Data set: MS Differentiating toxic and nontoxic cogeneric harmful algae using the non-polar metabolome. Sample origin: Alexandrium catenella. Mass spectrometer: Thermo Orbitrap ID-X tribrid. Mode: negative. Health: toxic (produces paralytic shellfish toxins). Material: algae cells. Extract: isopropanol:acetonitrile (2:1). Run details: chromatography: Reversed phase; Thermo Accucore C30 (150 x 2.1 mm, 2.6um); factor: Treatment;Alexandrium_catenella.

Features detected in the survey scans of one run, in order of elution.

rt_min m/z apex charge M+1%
6.28 967.689 3.4e5 - -
6.28 1115.670 2.9e5 1 62
6.28 369.035 1.1e5 - -
6.28 695.547 1.1e5 - -
6.28 305.023 8.5e4 - -
6.29 996.677 3.3e5 1 56
6.29 692.340 2.2e5 - -
6.29 598.541 1.5e5 - -
6.29 829.605 3.0e5 1 57
6.29 351.008 9.7e4 - -
6.29 447.027 8.4e4 - -
6.30 1972.060 1.2e5 - -
6.30 1025.467 1.1e5 1 67
6.30 1042.708 8.9e4 - -
6.31 1929.982 2.6e5 1 154
6.31 977.462 1.3e5 1 67
6.31 383.014 9.1e4 - -
6.32 1101.468 3.4e5 1 80
6.32 1071.473 3.1e5 1 83
6.32 992.488 2.3e5 1 33
6.32 1954.063 2.0e5 1 139
6.32 1958.066 1.9e5 1 54
6.32 1945.976 1.6e5 1 170
6.32 519.027 1.2e5 - -
6.32 897.593 9.9e4 - -
6.32 689.536 9.9e4 - -
6.32 433.012 9.7e4 - -
6.32 1021.666 8.6e4 - -
6.33 299.099 3.4e5 - -
6.33 1973.063 1.3e5 - -
6.33 204.989 1.2e5 - -
6.33 368.999 1.1e5 - -
6.33 451.039 9.5e4 - -
6.33 451.002 9.1e4 - -
6.33 683.032 8.5e4 - -
6.34 1569.039 3.8e5 1 103
6.34 993.704 2.5e5 1 60
6.34 757.543 1.7e5 1 63
6.34 825.531 1.3e5 1 38
6.34 1037.730 1.0e5 1 72
6.34 1027.710 9.3e4 - -
6.35 1481.895 1.4e5 1 100
6.37 370.994 8.9e4 - -
6.38 1147.747 1.9e5 1 77
6.39 1031.439 1.3e5 1 67
6.39 851.641 1.0e5 - -
6.39 1348.766 8.8e4 - -
6.39 1096.775 8.7e4 - -
6.40 1259.749 2.0e5 - -
6.40 1033.437 1.6e5 1 65
6.40 1161.562 1.4e5 1 88
6.40 1066.578 1.3e5 1 74
6.40 1261.754 9.4e4 - -
6.40 1666.961 8.4e4 - -
6.41 1114.815 3.7e5 1 76
6.41 173.435 1.9e5 - -
6.41 1123.554 1.8e5 1 85
6.41 1108.588 1.6e5 1 81
6.41 1143.571 1.4e5 1 56
6.41 1002.476 1.1e5 - -
6.41 1111.566 1.0e5 1 97
6.41 1020.788 1.0e5 - -
6.41 1207.583 9.8e4 1 60
6.41 1071.715 2.5e5 1 83
6.41 1147.547 2.3e5 1 109
6.41 1176.749 1.7e5 - -
6.41 993.636 1.5e5 1 57
6.41 814.660 9.1e4 - -
6.42 1028.561 3.7e5 1 63
6.42 1019.650 2.0e5 1 65
6.42 1260.752 1.4e5 - -
6.42 1826.240 1.3e5 - -
6.42 967.747 1.1e5 1 59
6.42 1099.550 1.1e5 - -
6.42 1143.540 9.0e4 - -
6.42 356.998 8.7e4 - -
6.43 860.671 5.3e5 1 38
6.43 1827.244 2.5e5 1 72
6.43 1550.019 2.0e5 1 114
6.43 815.626 1.9e5 1 62
6.43 1085.535 1.7e5 1 80
6.43 1800.227 1.3e5 1 112
6.43 170.833 9.5e4 - -
6.44 724.503 2.3e5 - -
6.44 415.021 1.1e5 - -
6.45 1361.963 2.4e5 1 110
6.45 1025.711 2.0e5 - -
6.45 1579.083 1.5e5 1 98
6.45 159.975 1.2e5 - -
6.45 1055.561 1.1e5 - -
6.45 565.011 9.6e4 - -
6.45 912.687 9.1e4 - -
6.46 656.515 4.5e5 - -
6.46 719.532 3.1e5 1 44
6.46 1142.688 2.0e5 1 43
6.46 1149.547 1.3e5 1 97
6.46 1041.581 1.2e5 1 92
6.46 499.020 1.1e5 - -
6.46 619.019 9.2e4 - -
6.47 1606.095 4.4e5 1 109
